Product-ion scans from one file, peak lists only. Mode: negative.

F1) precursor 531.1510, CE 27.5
[
  85.0282:15%
  93.0333:15%
  119.0491:11%
  134.0363:11%
  135.0442:11%
  143.0491:7%
  163.0390:9%
  173.0448:10%
  191.0553:100%
  251.0709:9%
  280.0732:8%
  357.0976:80%
  358.1021:7%
  531.1478:7%
]

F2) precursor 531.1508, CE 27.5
[
  119.0491:100%
  120.0524:3%
  145.0285:5%
  149.0236:3%
  163.0391:49%
  175.0029:4%
  176.0105:6%
  177.0548:20%
  190.0263:11%
  191.0342:11%
  205.0499:11%
  223.0610:5%
  353.0874:14%
  367.1032:8%
]

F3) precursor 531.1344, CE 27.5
[
  59.0126:14%
  69.0332:14%
  71.0124:9%
  85.0282:12%
  93.0334:12%
  99.0076:7%
  121.0283:6%
  137.0234:8%
  151.0391:100%
  185.0080:9%
  191.0553:10%
  223.0448:10%
  445.1352:7%
  487.1447:13%
]

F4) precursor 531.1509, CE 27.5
[
  59.0125:8%
  71.0125:6%
  119.0491:100%
  145.0283:7%
  163.0391:56%
  176.0106:7%
  177.0547:20%
  190.0263:11%
  191.0339:11%
  193.0498:6%
  205.0499:12%
  223.0967:11%
  353.0874:17%
  367.1030:9%
]

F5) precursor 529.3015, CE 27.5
[
  59.0124:17%
  71.0125:23%
  72.9918:8%
  75.0074:23%
  85.0281:30%
  87.0075:9%
  89.0231:7%
  99.0076:12%
  113.0232:43%
  249.0609:8%
  267.0717:9%
  279.2326:94%
  280.2351:8%
  529.3015:100%
]

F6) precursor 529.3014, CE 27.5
[
  59.0125:9%
  71.0125:6%
  89.0231:6%
  101.0232:6%
  113.0233:4%
  161.0443:3%
  195.1382:10%
  223.1333:5%
  253.0925:29%
  275.2016:6%
  293.2121:100%
  294.2156:7%
]

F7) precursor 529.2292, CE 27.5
[
  57.0332:100%
  59.0125:76%
  71.0125:33%
  73.0282:23%
  99.0439:88%
  101.0232:44%
  125.0234:47%
  134.0363:52%
  135.0442:54%
  161.0235:28%
  173.0446:60%
  179.0342:45%
  193.0499:53%
  353.0873:29%
]

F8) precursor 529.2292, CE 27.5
[
  57.0332:100%
  59.0125:76%
  71.0125:33%
  73.0282:23%
  99.0439:88%
  101.0232:44%
  125.0234:47%
  134.0363:52%
  135.0442:54%
  161.0235:28%
  173.0446:60%
  179.0342:45%
  193.0499:53%
  353.0873:29%
]

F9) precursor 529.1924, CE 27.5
[
  59.0125:31%
  71.0125:21%
  89.0231:20%
  101.0232:13%
  113.0232:12%
  119.0339:8%
  149.0234:14%
  151.0755:14%
  164.0470:11%
  223.0606:11%
  265.0715:10%
  323.1344:100%
  467.3372:7%
  485.3493:8%
]

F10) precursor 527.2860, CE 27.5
[
  59.0126:15%
  71.0125:17%
  72.9919:7%
  75.0075:21%
  85.0282:21%
  87.0074:8%
  89.0230:5%
  95.0129:5%
  99.0075:11%
  113.0233:29%
  249.0615:24%
  277.2173:96%
  278.2210:11%
  527.2862:100%
]

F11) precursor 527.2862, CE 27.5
[
  59.0125:19%
  71.0126:24%
  72.9918:7%
  75.0075:22%
  85.0282:29%
  87.0076:9%
  89.0231:7%
  95.0127:7%
  99.0076:12%
  113.0233:38%
  249.0612:8%
  267.0721:9%
  277.2173:66%
  527.2862:100%
]

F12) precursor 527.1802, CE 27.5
[
  71.0125:8%
  78.9845:6%
  79.9560:8%
  80.9639:63%
  85.0283:3%
  94.9796:15%
  125.0232:4%
  134.9746:5%
  148.9904:7%
  152.9853:5%
  164.9854:13%
  183.1381:5%
  225.0069:19%
  527.1797:100%
]

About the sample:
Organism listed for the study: Wisteria sinensis
MS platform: Q Exactive
Project: Reference metabolome of Wisteria sinensis, several tissues, redundant spectra removed
